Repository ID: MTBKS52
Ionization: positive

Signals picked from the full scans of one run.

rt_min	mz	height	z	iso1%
17.30	692.686	5.6e1	-	-
17.30	544.469	4.2e1	-	-
17.30	506.460	3.5e1	-	-
17.30	441.298	3.2e1	-	-
17.30	509.479	2.6e1	-	-
17.30	243.939	2.5e1	-	-
17.30	355.275	2.3e1	-	-
17.30	102.122	1.2e1	-	-
17.31	560.501	6.3e1	-	-
17.31	581.574	6.1e1	-	-
17.31	512.509	5.8e1	-	-
17.31	482.440	3.1e1	-	-
17.31	741.856	2.7e1	-	-
17.31	480.451	2.7e1	-	-
17.31	326.871	2.5e1	-	-
17.32	670.606	5.0e1	-	-
17.32	647.618	4.8e1	-	-
17.32	718.710	3.6e1	-	-
17.32	525.498	3.3e1	-	-
17.32	504.440	2.8e1	-	-
17.32	530.834	2.1e1	-	-
17.33	586.515	5.1e1	-	-
17.33	563.516	4.8e1	-	-
17.33	146.979	4.3e1	-	-
17.33	469.906	3.3e1	-	-
17.33	1084.750	2.5e1	-	-
17.33	492.442	2.5e1	-	-
17.34	522.489	6.5e1	-	-
17.34	635.616	6.4e1	-	-
17.34	649.638	5.0e1	-	-
17.34	597.594	4.1e1	-	-
17.34	643.579	3.5e1	-	-
17.34	509.468	3.0e1	-	-
17.34	488.344	2.0e1	-	-
17.34	595.579	6.3e1	-	-
17.34	510.486	5.4e1	-	-
17.34	413.257	4.7e1	-	-
17.34	406.315	3.9e1	-	-
17.34	802.766	3.7e1	-	-
17.34	535.491	3.7e1	-	-
17.34	401.928	3.6e1	-	-
17.34	518.458	3.0e1	-	-
17.34	877.818	2.2e1	-	-
17.35	579.552	6.1e1	-	-
17.35	706.690	4.7e1	-	-
17.35	700.665	4.6e1	-	-
17.35	399.306	4.1e1	-	-
17.35	654.590	3.3e1	-	-
17.35	559.476	3.2e1	-	-
17.35	541.546	2.7e1	-	-
17.35	777.528	1.8e1	-	-
17.36	603.555	4.9e1	-	-
17.36	838.823	4.6e1	-	-
17.36	631.570	4.5e1	-	-
17.36	734.764	3.9e1	-	-
17.36	657.597	3.7e1	-	-
17.36	639.647	3.5e1	-	-
17.36	651.868	1.7e1	-	-
17.37	633.599	5.7e1	-	-
17.37	569.556	4.9e1	-	-
17.37	663.645	4.7e1	-	-
17.37	615.537	4.1e1	-	-
17.37	326.866	1.9e1	-	-
17.38	672.625	6.3e1	1	54
17.38	567.559	6.1e1	-	-
17.38	565.544	5.4e1	-	-
17.38	603.542	5.0e1	-	-
17.38	338.332	4.3e1	-	-
17.38	549.508	4.3e1	-	-
17.38	689.656	4.1e1	-	-
17.38	561.499	4.1e1	-	-
17.38	443.331	3.5e1	-	-
17.38	720.719	3.1e1	-	-
17.38	393.299	2.9e1	-	-
17.38	533.469	2.5e1	-	-
17.39	537.501	4.9e1	-	-
17.39	571.495	3.4e1	-	-
17.39	519.455	2.1e1	-	-
17.39	534.493	5.8e1	-	-
17.39	628.570	5.4e1	-	-
17.39	656.598	5.3e1	-	-
17.39	651.644	5.1e1	-	-
17.39	496.470	4.7e1	-	-
17.39	680.681	4.7e1	-	-
17.39	657.583	3.2e1	-	-
17.39	500.506	3.1e1	-	-
17.39	583.876	2.3e1	-	-
17.40	600.531	5.4e1	-	-
17.40	496.479	5.1e1	-	-
17.40	520.482	5.1e1	-	-
17.40	623.620	4.9e1	-	-
17.40	528.531	3.3e1	-	-
17.40	698.210	3.2e1	-	-
17.40	537.896	3.1e1	-	-
17.40	699.205	2.4e1	-	-
17.40	436.377	1.7e1	-	-
17.41	577.537	6.1e1	-	-
17.41	413.264	5.6e1	-	-
17.41	532.474	5.1e1	-	-
17.41	494.458	3.9e1	-	-
17.41	573.503	3.5e1	-	-
17.41	728.681	3.1e1	-	-
17.41	693.696	3.0e1	-	-
17.41	401.933	2.9e1	-	-
17.41	478.429	2.2e1	-	-
17.41	186.144	2.2e1	-	-
17.42	659.601	4.8e1	-	-
17.42	675.640	3.7e1	-	-
17.42	472.482	1.4e1	-	-
17.43	574.528	6.7e1	-	-
17.43	589.530	6.0e1	-	-
17.43	555.559	4.1e1	-	-
17.43	664.437	2.9e1	-	-
17.43	490.423	2.1e1	-	-
17.44	686.641	5.1e1	-	-
17.44	492.441	2.8e1	-	-
17.44	470.466	2.5e1	-	-
17.44	742.477	2.4e1	-	-
17.45	577.530	6.2e1	-	-
17.45	706.704	5.0e1	1	44
17.45	537.510	4.7e1	-	-
17.45	651.651	4.6e1	-	-
17.45	611.619	4.1e1	-	-
17.45	838.825	4.0e1	-	-
17.45	906.813	3.5e1	-	-
17.45	714.655	3.4e1	-	-
17.45	671.613	2.6e1	-	-
17.45	105.951	1.0e1	-	-
17.45	510.495	6.2e1	-	-
17.45	666.668	5.6e1	-	-
17.45	563.525	5.3e1	-	-
17.45	704.690	5.0e1	-	-
17.45	663.636	4.4e1	-	-
17.45	570.455	2.5e1	-	-
17.45	575.400	2.4e1	-	-
17.45	462.399	1.7e1	-	-
17.46	716.688	4.3e1	-	-
17.46	718.708	4.0e1	-	-
17.46	506.456	3.7e1	-	-
17.46	521.474	3.3e1	-	-
17.46	1074.733	2.2e1	-	-
17.46	530.821	1.6e1	-	-
17.47	692.691	4.8e1	-	-
17.47	558.491	4.3e1	-	-
17.47	556.560	4.3e1	-	-
17.47	665.660	4.1e1	-	-
17.47	523.484	3.4e1	-	-
17.47	498.484	3.4e1	-	-
17.47	599.522	3.0e1	-	-
17.47	450.393	1.7e1	-	-
17.48	567.549	5.7e1	-	-
17.48	642.578	5.4e1	-	-
17.48	589.540	5.1e1	-	-
17.48	528.538	3.4e1	-	-
17.48	679.662	3.2e1	-	-
17.48	1006.729	2.1e1	-	-
17.48	326.873	1.9e1	-	-
17.49	586.515	5.4e1	-	-
17.49	694.711	3.8e1	-	-
17.49	571.481	3.4e1	-	-
17.49	744.713	2.6e1	-	-
17.49	809.855	2.6e1	-	-
17.49	243.940	2.2e1	-	-
17.49	427.308	1.8e1	-	-
17.50	690.664	5.9e1	-	-
17.50	512.502	5.3e1	-	-
17.50	549.500	5.1e1	-	-
17.50	639.645	3.6e1	-	-
17.50	511.484	3.2e1	-	-
17.50	545.463	2.7e1	-	-
17.50	470.457	2.0e1	-	-
17.50	787.815	1.9e1	-	-
17.50	1142.682	1.7e1	-	-
17.50	619.575	6.5e1	-	-
17.50	628.563	6.2e1	-	-
17.50	645.603	5.3e1	-	-
17.50	741.861	3.0e1	-	-
17.50	472.468	2.2e1	-	-
17.50	945.818	1.8e1	-	-
17.50	1110.772	1.6e1	-	-
17.50	454.436	1.6e1	-	-
17.51	572.500	4.2e1	-	-
17.51	679.679	4.1e1	-	-
17.51	484.479	3.5e1	-	-
17.51	482.457	3.0e1	-	-
17.51	493.454	1.6e1	-	-
17.52	522.495	6.5e1	-	-
17.52	574.521	6.4e1	-	-
17.52	647.610	6.4e1	-	-
17.52	546.490	5.3e1	-	-
17.52	520.470	5.2e1	-	-
17.52	605.559	5.0e1	-	-
17.52	569.568	4.1e1	-	-
17.52	504.452	2.6e1	-	-
17.52	1074.713	1.9e1	-	-
17.52	479.425	1.8e1	-	-
17.52	768.728	1.4e1	-	-
17.52	567.881	1.4e1	-	-
17.53	656.595	6.0e1	-	-
17.53	577.535	5.6e1	-	-
